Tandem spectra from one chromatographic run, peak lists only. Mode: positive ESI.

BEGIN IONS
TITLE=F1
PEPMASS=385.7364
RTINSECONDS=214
70.0295 27
72.0454 18
86.0634 23
98.0287 6
120.0528 100
121.0566 10
126.0276 17
132.0754 21
167.0957 15
169.1110 21
171.1274 67
172.1298 8
184.1181 14
195.0933 23
197.1090 32
199.1249 99
200.1279 13
217.1160 26
245.1133 13
279.1575 13
280.1892 12
294.1688 13
296.1849 23
298.2002 34
314.1752 8
324.1815 10
342.1711 22
376.2151 8
END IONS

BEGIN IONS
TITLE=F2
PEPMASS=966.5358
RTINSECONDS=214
169.1117 2
195.0935 2
229.1376 2
263.1249 15
326.1967 2
360.1831 100
361.1864 21
362.1895 3
381.2058 5
409.2019 15
410.2032 3
459.2552 3
473.2712 5
480.2793 4
508.2742 20
509.2769 5
607.3450 8
608.3474 3
END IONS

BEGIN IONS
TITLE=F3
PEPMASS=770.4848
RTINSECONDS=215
120.0529 3
126.0278 2
169.1112 2
171.1274 4
195.0933 3
197.1089 4
199.1249 9
217.1162 4
245.1130 7
279.1574 5
296.1846 2
298.2004 2
342.1723 4
360.1836 5
376.2157 15
377.2188 3
395.2582 2
473.2721 100
474.2752 30
475.2776 5
572.3425 5
573.3459 2
770.4847 4
END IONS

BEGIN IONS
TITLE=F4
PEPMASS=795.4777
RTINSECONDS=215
86.0634 25
183.1285 26
199.0889 18
209.0737 17
211.1259 32
227.0860 17
231.1537 55
280.1526 35
308.1491 17
324.2181 16
326.1612 28
393.2422 29
421.2385 19
439.2503 25
441.3021 42
478.2622 20
496.2733 15
566.3188 19
614.8457 14
615.3466 13
623.8509 12
680.3941 24
680.8953 21
736.9367 20
737.4378 20
792.4657 35
793.4705 18
795.4767 100
END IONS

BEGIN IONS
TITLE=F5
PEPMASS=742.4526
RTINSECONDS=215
86.0633 12
120.0526 15
127.0596 21
155.0579 52
183.1286 81
189.0665 45
211.1258 100
212.1292 12
217.1157 18
229.1377 19
231.1539 35
245.1126 19
284.1258 22
302.1372 23
324.2178 43
370.2044 12
371.2004 15
399.1957 29
441.3027 90
442.3055 23
473.2709 65
474.2752 15
484.2882 26
512.2837 30
597.3758 19
625.3703 30
626.3717 14
742.4515 43
END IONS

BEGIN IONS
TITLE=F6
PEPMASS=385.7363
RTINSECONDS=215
70.0287 27
72.0451 16
86.0630 25
120.0529 100
121.0561 12
126.0268 13
132.0749 18
167.0953 19
169.0531 10
169.1113 24
171.1271 65
172.1306 8
184.1178 12
195.0933 23
197.1089 35
199.1247 100
200.1266 13
217.1159 27
245.1122 12
279.1566 12
280.1884 11
294.1684 12
296.1843 23
298.2018 35
299.2029 7
324.1801 9
342.1711 19
376.2154 10
END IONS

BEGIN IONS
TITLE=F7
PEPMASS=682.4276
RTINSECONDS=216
70.0293 10
86.0633 18
183.1282 28
185.1443 20
211.1262 39
213.1404 11
217.1152 9
229.1378 13
230.0968 100
231.0996 9
231.1535 31
245.1130 16
263.1256 10
324.2164 20
342.1741 7
355.1768 13
360.1838 22
404.7192 7
441.3010 36
442.3058 7
454.2563 7
455.2613 13
461.2653 7
510.8004 15
511.3011 15
567.3441 10
567.8431 8
568.3480 12
END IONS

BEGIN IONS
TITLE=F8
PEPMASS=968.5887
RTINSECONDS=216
197.1092 4
296.1856 4
298.1649 10
360.1840 2
369.2426 4
376.2161 5
395.2589 3
397.2385 24
398.2414 5
468.3151 5
473.2726 100
474.2758 27
475.2784 5
478.2996 4
496.3105 26
497.3136 7
572.3438 6
573.3470 2
593.3660 3
968.5878 24
END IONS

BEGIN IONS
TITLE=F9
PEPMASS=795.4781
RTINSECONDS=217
86.0634 36
169.1114 20
183.1287 38
197.1098 18
199.0882 25
209.0735 25
211.1257 42
227.0861 22
231.1540 71
244.1140 19
280.1526 48
308.1496 22
324.2174 21
326.1616 34
393.2431 32
421.2389 24
439.2511 31
441.3031 53
478.2619 27
496.2744 21
566.3167 24
614.8473 19
680.3931 27
680.8947 22
736.9385 17
737.4387 20
792.4656 33
795.4775 100
END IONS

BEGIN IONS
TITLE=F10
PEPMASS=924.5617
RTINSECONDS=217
155.0581 3
169.1114 3
197.1089 3
226.1382 3
245.1117 2
254.1356 8
308.1858 3
325.2139 9
342.1723 2
353.2099 17
354.2126 3
360.1837 4
376.2167 6
407.2597 3
424.2864 12
425.2886 3
452.2824 16
453.2843 4
473.2722 100
474.2749 30
475.2776 5
549.3386 3
572.3442 5
924.5607 14
END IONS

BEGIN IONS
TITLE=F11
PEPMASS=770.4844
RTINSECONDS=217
120.0527 4
126.0276 3
169.1115 2
171.1273 4
195.0931 2
197.1091 4
199.1252 8
217.1157 4
229.1373 2
245.1120 6
279.1576 4
296.1844 3
342.1711 4
360.1830 5
376.2155 14
377.2190 3
395.2582 2
473.2721 100
474.2752 32
475.2772 5
572.3434 5
573.3461 2
770.4847 4
END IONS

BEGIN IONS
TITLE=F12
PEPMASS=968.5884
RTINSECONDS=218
197.1089 4
199.0885 2
296.1852 5
298.1647 11
360.1836 3
369.2416 4
376.2154 6
395.2585 3
397.2379 24
398.2411 5
468.3141 5
473.2723 100
474.2752 28
475.2773 5
478.2989 4
496.3101 25
497.3133 7
572.3433 6
593.3644 3
968.5876 21
END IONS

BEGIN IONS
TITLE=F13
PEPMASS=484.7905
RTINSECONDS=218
70.0293 33
86.0637 17
120.0528 26
132.0756 30
169.1111 18
171.0910 14
197.1086 33
199.0886 26
215.1215 9
217.1159 15
245.1125 8
279.1582 16
280.1536 16
296.1852 37
297.1757 22
297.6752 9
298.1643 81
299.1677 15
342.1694 12
369.2415 21
376.2147 11
379.2270 10
395.2591 21
397.2381 100
398.2410 25
468.3141 18
473.2720 19
478.2981 20
END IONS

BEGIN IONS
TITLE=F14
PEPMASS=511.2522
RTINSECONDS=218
70.0292 3
130.0385 12
227.1010 100
228.1043 18
229.1382 8
255.0980 86
256.1015 17
283.0948 20
284.0982 4
END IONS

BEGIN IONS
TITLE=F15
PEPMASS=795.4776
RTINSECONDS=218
86.0637 53
169.1110 31
183.1285 57
189.0673 100
199.0882 28
209.0751 27
211.1257 62
227.0873 45
229.1381 98
231.1544 78
244.1138 49
245.1013 30
255.0976 57
280.1524 49
283.0941 36
326.1584 38
326.1987 36
344.1707 27
360.1823 38
393.2426 41
441.3013 54
478.2642 30
551.2451 74
552.2502 27
680.3868 30
680.8947 28
792.4669 36
795.4753 62
END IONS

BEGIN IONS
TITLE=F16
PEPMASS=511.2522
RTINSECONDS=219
70.0293 4
130.0383 14
227.1009 100
228.1042 18
229.1378 8
255.0976 81
256.1015 16
283.0945 18
284.0972 4
END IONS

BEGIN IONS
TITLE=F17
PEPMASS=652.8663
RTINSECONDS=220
70.0295 15
116.0421 44
120.0531 17
169.1113 58
197.1089 22
226.1015 21
227.0854 28
229.1372 15
244.1137 18
245.1100 22
292.1169 17
296.1852 13
310.1287 42
342.1721 41
381.2055 56
382.2084 15
409.2018 100
410.2050 25
427.2640 18
455.2601 44
456.2647 13
472.2897 13
480.2769 22
508.2740 74
509.2748 23
583.3234 75
584.3271 26
607.3435 24
END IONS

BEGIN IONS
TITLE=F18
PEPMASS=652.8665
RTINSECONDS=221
70.0294 25
86.0636 15
116.0420 58
120.0529 26
169.1112 62
197.1081 21
217.1153 17
226.1013 23
227.0858 34
229.1378 41
244.1129 43
245.1090 31
292.1165 19
296.1843 18
310.1284 42
342.1722 46
381.2058 58
409.2014 100
410.2041 22
427.2636 23
455.2600 51
480.2784 18
508.2737 70
509.2768 23
555.3274 15
583.3231 63
584.3239 28
607.3463 20
END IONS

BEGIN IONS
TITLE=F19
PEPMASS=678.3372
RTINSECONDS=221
70.0293 4
86.0636 4
116.0422 10
120.0535 3
183.1285 51
184.1321 6
189.0670 2
211.1259 49
212.1285 6
229.1383 13
230.1392 2
240.0354 3
244.1133 3
245.1000 2
258.0473 22
259.0482 2
325.1305 100
326.1331 19
326.1968 20
327.1357 2
327.1982 4
353.1263 50
354.1287 11
450.1838 10
563.2713 3
678.3386 2
END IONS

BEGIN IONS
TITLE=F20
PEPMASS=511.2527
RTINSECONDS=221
70.0293 19
86.0631 16
110.0414 12
116.0417 15
120.0531 15
127.0590 9
130.0385 14
136.0506 14
147.0523 9
155.0572 12
183.1279 13
189.0670 9
227.1003 100
228.1041 23
229.1380 22
250.0465 13
252.1329 35
255.0982 90
256.1021 17
267.0732 23
268.0583 61
268.0888 15
283.0950 21
335.1400 42
365.2216 12
398.1624 21
399.1649 9
511.2456 12
END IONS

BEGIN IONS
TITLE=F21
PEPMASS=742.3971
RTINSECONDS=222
70.0299 4
86.0270 7
86.0635 8
120.0530 6
155.0575 4
183.1288 11
188.0832 5
189.0668 100
190.0698 10
200.1206 18
211.1260 14
227.0847 6
228.1176 4
229.1379 23
244.1123 5
259.1040 6
324.2183 5
326.1950 6
344.1743 4
441.3018 11
473.2740 6
512.2837 4
583.3224 4
625.3727 5
666.0193 11
666.3561 10
666.6899 5
695.3743 5
END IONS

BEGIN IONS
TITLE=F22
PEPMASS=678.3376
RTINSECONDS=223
70.0291 4
86.0635 3
116.0422 9
120.0528 2
183.1286 54
184.1323 5
211.1260 47
212.1292 6
229.1378 9
240.0362 3
258.0480 19
259.0507 2
325.1309 100
326.1335 22
326.1973 22
327.1349 3
327.1998 5
353.1269 51
354.1303 11
450.1832 9
451.1856 3
563.2713 4
END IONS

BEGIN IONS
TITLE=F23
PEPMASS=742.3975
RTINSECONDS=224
70.0295 8
86.0633 11
120.0527 8
155.0587 5
155.0950 6
183.1280 16
189.0670 100
190.0694 8
200.1205 33
201.1058 6
211.1252 22
227.0869 6
228.1165 6
229.1378 32
244.1153 7
245.1002 7
259.1041 7
324.2184 7
326.1960 10
344.1721 6
360.1809 5
441.3004 14
583.3234 6
625.3699 7
666.0179 18
666.3560 19
666.6904 15
667.0206 6
END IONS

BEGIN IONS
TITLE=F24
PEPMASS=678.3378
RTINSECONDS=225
70.0293 11
86.0632 6
116.0428 13
120.0527 5
169.1118 4
183.1285 57
184.1305 8
189.0665 6
211.1252 42
212.1284 6
227.0856 3
229.1371 19
230.1409 3
240.0354 4
244.1139 6
245.0973 5
258.0479 20
263.1249 6
324.1455 4
325.1302 100
326.1327 21
326.1974 23
327.2027 5
353.1274 41
354.1301 14
360.1825 8
450.1849 7
473.2752 4
END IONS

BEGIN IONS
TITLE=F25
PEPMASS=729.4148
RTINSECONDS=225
70.0295 17
86.0633 18
120.0531 19
183.1281 15
189.0657 34
197.1091 16
199.0876 31
200.1199 46
201.1051 18
211.1254 21
217.1154 15
227.0861 53
228.1182 15
229.1015 20
229.1369 40
230.0973 13
244.1143 15
245.1030 20
326.1961 17
342.1738 25
344.1735 100
345.1735 20
360.1826 21
455.2615 28
472.2859 12
583.3243 71
584.3252 22
638.3542 21
END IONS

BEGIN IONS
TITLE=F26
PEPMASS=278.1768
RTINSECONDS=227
84.0471 7
91.0220 45
105.0397 53
115.0254 13
117.0415 60
118.0450 5
129.0430 22
141.0445 9
155.0617 35
178.0562 28
179.0638 36
180.0672 5
190.0569 6
191.0653 100
192.0710 24
193.0806 14
203.0664 30
204.0738 31
205.0821 52
206.0863 7
207.0979 5
217.0832 12
218.0911 63
219.0945 11
231.0997 5
233.1157 73
234.1193 10
278.1769 34
END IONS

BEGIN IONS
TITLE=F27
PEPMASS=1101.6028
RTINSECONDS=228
155.0579 3
183.1271 3
211.1261 3
227.0869 4
229.1373 6
230.0966 7
244.1125 4
245.0983 3
326.1957 5
337.2147 12
338.2163 3
344.1714 11
345.1746 2
359.1512 3
360.1790 3
365.2099 19
366.2134 4
383.2190 3
440.2459 3
473.2702 10
474.2769 4
506.2236 3
583.3246 5
594.3257 27
595.3279 10
926.4981 3
988.5243 3
1101.6011 100
END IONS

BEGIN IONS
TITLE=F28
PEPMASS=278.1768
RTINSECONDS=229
84.0469 7
91.0220 49
103.0241 5
105.0397 53
115.0257 13
117.0415 64
118.0449 6
129.0430 23
141.0446 10
155.0616 40
178.0563 29
179.0642 36
190.0571 7
191.0653 100
192.0711 24
193.0809 18
203.0667 30
204.0737 30
205.0819 54
206.0853 8
217.0832 11
218.0914 65
219.0947 12
231.0992 5
233.1156 76
234.1193 11
251.0669 7
278.1768 37
END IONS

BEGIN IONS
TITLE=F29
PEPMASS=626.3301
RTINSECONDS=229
70.0291 5
116.0420 9
178.0397 3
183.1284 55
184.1316 7
188.0247 4
206.0372 13
211.1257 42
212.1294 6
229.1379 8
273.1212 100
274.1243 16
301.1177 59
302.1205 12
326.1969 14
327.1996 3
398.1746 16
399.1788 5
541.0071 4
623.0316 27
624.0345 6
END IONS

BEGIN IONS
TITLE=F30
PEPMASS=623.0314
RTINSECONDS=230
70.0290 6
116.0420 10
183.1283 52
184.1317 5
188.0249 4
206.0372 13
211.1258 42
212.1285 4
229.1377 12
273.1212 100
274.1244 12
301.1176 56
302.1219 8
326.1973 16
331.9430 6
351.9520 5
393.9643 12
398.1747 13
413.9704 8
415.9667 7
455.9832 11
457.9782 3
475.9901 13
477.9856 23
540.0048 59
541.0082 6
558.0151 19
623.0321 58
END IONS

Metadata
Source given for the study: Skin microbe isolates
Instrument: impact HD
Medium: TSB
Setting: human skin isolate
Material: culture extract of skin isolate
Extract: SPE HLB, 100% MeOH elution
Study: Human Skin Microbiome Isolates
